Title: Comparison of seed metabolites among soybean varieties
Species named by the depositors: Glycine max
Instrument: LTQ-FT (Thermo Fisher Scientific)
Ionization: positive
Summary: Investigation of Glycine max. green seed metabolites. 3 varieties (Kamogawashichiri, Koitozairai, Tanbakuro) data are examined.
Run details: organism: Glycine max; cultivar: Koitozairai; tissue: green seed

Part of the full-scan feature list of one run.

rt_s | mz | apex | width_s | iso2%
1247 | 811.373 | 9.9e2 | 16 | -
1247 | 476.210 | 9.3e2 | 21 | -
1247 | 1121.735 | 8.4e2 | 14 | -
1250 | 609.294 | 2.6e3 | 38 | -
1250 | 476.206 | 1.2e3 | 23 | -
1250 | 810.895 | 1.1e3 | 121 | -
1250 | 1119.817 | 1.0e3 | 22 | -
1250 | 810.327 | 9.6e2 | 36 | -
1250 | 304.638 | 8.8e2 | 78 | -
1250 | 1118.849 | 7.2e2 | 27 | -
1253 | 733.246 | 4.5e3 | 11 | -
1253 | 378.016 | 1.9e3 | 42 | -
1253 | 607.265 | 9.8e2 | 39 | -
1253 | 405.197 | 9.1e2 | 35 | -
1256 | 537.104 | 3.9e3 | 13 | -
1256 | 537.135 | 3.4e3 | 13 | -
1256 | 554.130 | 2.6e3 | 10 | -
1256 | 554.109 | 2.2e3 | 11 | -
1256 | 376.019 | 1.9e3 | 18 | -
1258 | 614.172 | 5.9e3 | 13 | -
1258 | 537.084 | 1.7e3 | 13 | -
1258 | 308.116 | 1.7e3 | 21 | -
1258 | 1123.705 | 1.0e3 | 34 | -
1261 | 630.167 | 4.1e3 | 10 | -
1261 | 671.291 | 3.9e3 | 7 | -
1261 | 379.039 | 2.9e3 | 147 | -
1261 | 1141.663 | 1.1e3 | 13 | -
1261 | 1104.705 | 1.0e3 | 20 | -
1261 | 611.288 | 9.8e2 | 17 | -
1263 | 610.259 | 1.1e3 | 36 | -
1265 | 380.041 | 1.2e3 | 18 | -
1265 | 382.029 | 1.2e3 | 15 | -
1265 | 1101.823 | 8.5e2 | 54 | -
1270 | 251.546 | 2.8e3 | 14 | -
1270 | 266.232 | 2.1e3 | 51 | -
1272 | 520.145 | 4.9e3 | 18 | -
1272 | 251.548 | 3.8e3 | 18 | -
1272 | 1022.256 | 3.4e3 | 12 | -
1272 | 167.700 | 1.5e3 | 13 | -
1274 | 1111.392 | 5.7e3 | 20 | -
1274 | 167.703 | 4.9e3 | 9 | -
1274 | 252.059 | 4.4e3 | 12 | -
1274 | 167.702 | 4.2e3 | 7 | -
1274 | 503.171 | 3.6e3 | 11 | -
1274 | 502.621 | 3.3e3 | 9 | -
1274 | 502.584 | 3.1e3 | 9 | -
1274 | 521.149 | 3.1e3 | 15 | -
1274 | 503.196 | 2.6e3 | 9 | -
1274 | 376.019 | 2.2e3 | 29 | -
1274 | 1101.577 | 1.8e3 | 22 | -
1274 | 502.629 | 1.7e3 | 7 | -
1276 | 251.551 | 6.3e3 | 13 | -
1276 | 167.704 | 5.6e3 | 13 | -
1276 | 502.616 | 5.0e3 | 9 | -
1276 | 167.704 | 3.3e3 | 11 | -
1276 | 378.039 | 3.2e3 | 34 | -
1276 | 1494.912 | 3.1e3 | 20 | -
1276 | 167.707 | 3.1e3 | 16 | -
1276 | 502.575 | 3.0e3 | 9 | -
1276 | 252.061 | 3.0e3 | 7 | -
1276 | 502.635 | 2.7e3 | 9 | -
1276 | 502.567 | 2.4e3 | 7 | -
1276 | 1004.942 | 2.4e3 | 11 | -
1276 | 167.701 | 2.1e3 | 11 | -
1276 | 1102.616 | 1.5e3 | 32 | -
1276 | 125.777 | 1.3e3 | 7 | -
1276 | 167.698 | 1.3e3 | 11 | -
1278 | 167.707 | 5.6e3 | 7 | -
1278 | 548.176 | 5.0e3 | 9 | -
1278 | 266.559 | 4.4e3 | 7 | -
1278 | 167.709 | 3.3e3 | 7 | -
1278 | 251.568 | 3.2e3 | 11 | -
1278 | 534.161 | 2.8e3 | 9 | -
1278 | 167.709 | 2.3e3 | 16 | -
1278 | 503.032 | 2.1e3 | 13 | -
1278 | 503.015 | 1.4e3 | 13 | -
1278 | 1101.642 | 1.4e3 | 27 | -
1278 | 235.169 | 1.0e3 | 11 | -
1278 | 503.252 | 9.9e2 | 17 | -
1279 | 266.560 | 6.4e3 | 11 | -
1279 | 534.152 | 5.7e3 | 9 | -
1279 | 266.563 | 3.5e3 | 8 | -
1279 | 377.041 | 2.0e3 | 61 | -
1279 | 266.553 | 1.6e3 | 8 | -
1279 | 1118.553 | 1.5e3 | 22 | -
1279 | 266.550 | 1.2e3 | 7 | -
1281 | 380.038 | 1.3e3 | 14 | -
1283 | 1101.785 | 2.1e3 | 78 | -
1285 | 937.298 | 3.4e3 | 12 | -
1285 | 235.186 | 8.2e2 | 11 | -
1287 | 667.267 | 2.9e3 | 7 | -
1287 | 810.390 | 9.9e2 | 9 | -
1292 | 626.245 | 4.7e3 | 10 | -
1292 | 614.172 | 3.9e3 | 12 | -
1292 | 597.145 | 2.9e3 | 10 | -
1292 | 551.352 | 1.3e3 | 12 | -
1295 | 538.228 | 5.0e3 | 10 | -
1295 | 503.174 | 4.4e3 | 14 | -
1297 | 1029.251 | 5.2e3 | 12 | -
1297 | 503.200 | 4.1e3 | 12 | -
1297 | 378.016 | 1.9e3 | 30 | -
1297 | 216.560 | 1.9e3 | 9 | -
1297 | 865.298 | 1.4e3 | 17 | -
1297 | 216.546 | 1.1e3 | 9 | -
1297 | 810.897 | 8.8e2 | 16 | -
1299 | 789.240 | 6.2e3 | 9 | -
1299 | 216.557 | 4.3e3 | 9 | -
1299 | 216.558 | 1.7e3 | 11 | -
1299 | 376.032 | 1.6e3 | 255 | -
1299 | 1026.470 | 1.4e3 | 9 | -
1299 | 304.638 | 9.8e2 | 70 | -
1302 | 790.300 | 3.3e3 | 11 | -
1302 | 789.310 | 2.8e3 | 9 | -
1302 | 905.403 | 2.6e3 | 9 | -
1302 | 216.560 | 2.3e3 | 9 | -
1302 | 391.284 | 2.1e3 | 113 | -
1302 | 999.242 | 1.6e3 | 14 | -
1302 | 433.168 | 1.0e3 | 16 | -
1302 | 625.263 | 9.8e2 | 24 | -
1304 | 521.110 | 2.2e3 | 10 | -
1304 | 380.027 | 1.1e3 | 34 | -
1306 | 810.850 | 9.9e2 | 29 | -
1309 | 1124.681 | 2.6e3 | 103 | -
1309 | 567.136 | 2.5e3 | 13 | -
1309 | 584.162 | 2.0e3 | 13 | -
1311 | 291.098 | 2.4e3 | 15 | -
1311 | 811.376 | 9.3e2 | 35 | -
1311 | 1124.710 | 8.8e2 | 50 | -
1314 | 1141.660 | 1.7e3 | 51 | -
1316 | 1010.446 | 3.4e3 | 11 | -
1316 | 537.124 | 1.9e3 | 11 | -
1316 | 810.962 | 1.4e3 | 61 | -
1316 | 188.017 | 8.1e2 | 40 | -
1319 | 1139.653 | 5.2e3 | 65 | -
1319 | 1123.677 | 3.3e3 | 103 | -
1319 | 405.118 | 3.0e3 | 11 | -
1319 | 460.212 | 2.3e3 | 21 | -
1319 | 810.898 | 1.3e3 | 40 | -
1319 | 1102.580 | 9.6e2 | 53 | -
1322 | 540.613 | 2.6e3 | 45 | -
1322 | 810.371 | 2.1e3 | 78 | -
1322 | 378.045 | 1.4e3 | 38 | -
1322 | 810.943 | 1.4e3 | 97 | -
1325 | 609.295 | 3.0e3 | 90 | -
1325 | 503.101 | 2.4e3 | 14 | -
1325 | 656.202 | 1.8e3 | 16 | -
1325 | 656.216 | 1.5e3 | 11 | -
1325 | 1119.638 | 1.2e3 | 32 | -
1327 | 665.282 | 5.3e3 | 11 | -
1327 | 639.128 | 5.3e3 | 13 | -
1327 | 609.217 | 2.6e3 | 13 | -
1327 | 656.153 | 2.5e3 | 13 | -
1327 | 405.197 | 1.1e3 | 48 | -
1330 | 621.145 | 2.7e3 | 11 | -
1330 | 249.206 | 1.4e3 | 63 | -
1333 | 610.234 | 7.5e2 | 35 | -
1335 | 1140.657 | 3.1e3 | 65 | -
1335 | 540.947 | 3.0e3 | 30 | -
1335 | 551.352 | 2.4e3 | 49 | -
1335 | 609.307 | 1.9e3 | 99 | -
1335 | 810.461 | 1.3e3 | 81 | -
1335 | 810.828 | 1.2e3 | 73 | -
1338 | 619.203 | 5.3e3 | 11 | -
1338 | 1119.819 | 1.4e3 | 27 | -
1338 | 611.288 | 1.3e3 | 29 | -
1341 | 1137.615 | 4.8e3 | 8 | -
1341 | 1137.533 | 4.6e3 | 11 | -
1341 | 779.544 | 2.7e3 | 11 | -
1341 | 378.016 | 2.4e3 | 94 | -
1341 | 779.739 | 2.2e3 | 21 | -
1341 | 376.018 | 1.7e3 | 46 | -
1341 | 304.634 | 1.4e3 | 79 | -
1341 | 188.017 | 1.1e3 | 24 | -
1343 | 609.159 | 5.3e3 | 11 | -
1343 | 779.339 | 5.1e3 | 11 | -
1343 | 973.924 | 3.8e3 | 10 | -
1343 | 973.674 | 2.8e3 | 19 | -
1343 | 469.354 | 2.3e3 | 75 | -
1343 | 811.921 | 2.3e3 | 40 | -
1343 | 304.566 | 1.8e3 | 13 | -
1343 | 626.145 | 1.8e3 | 11 | -
1343 | 304.573 | 1.8e3 | 11 | -
1343 | 559.342 | 8.7e2 | 21 | -
1346 | 779.139 | 4.2e3 | 19 | -
1346 | 778.939 | 4.0e3 | 19 | -
1346 | 1119.779 | 1.9e3 | 54 | -
1346 | 625.249 | 1.0e3 | 24 | -
1346 | 1125.685 | 9.0e2 | 24 | -
1346 | 1118.551 | 8.5e2 | 53 | -
1349 | 637.214 | 3.0e3 | 10 | -
1349 | 654.240 | 2.0e3 | 19 | -
1349 | 376.032 | 1.8e3 | 43 | -
1349 | 625.292 | 7.3e2 | 69 | -
1351 | 365.196 | 5.4e3 | 11 | -
1351 | 1122.577 | 4.7e3 | 8 | -
1351 | 589.168 | 2.1e3 | 8 | -
1351 | 224.186 | 8.4e2 | 48 | -
1354 | 1118.689 | 3.2e3 | 70 | -
1354 | 377.044 | 1.6e3 | 35 | -
1354 | 1494.920 | 1.4e3 | 53 | -
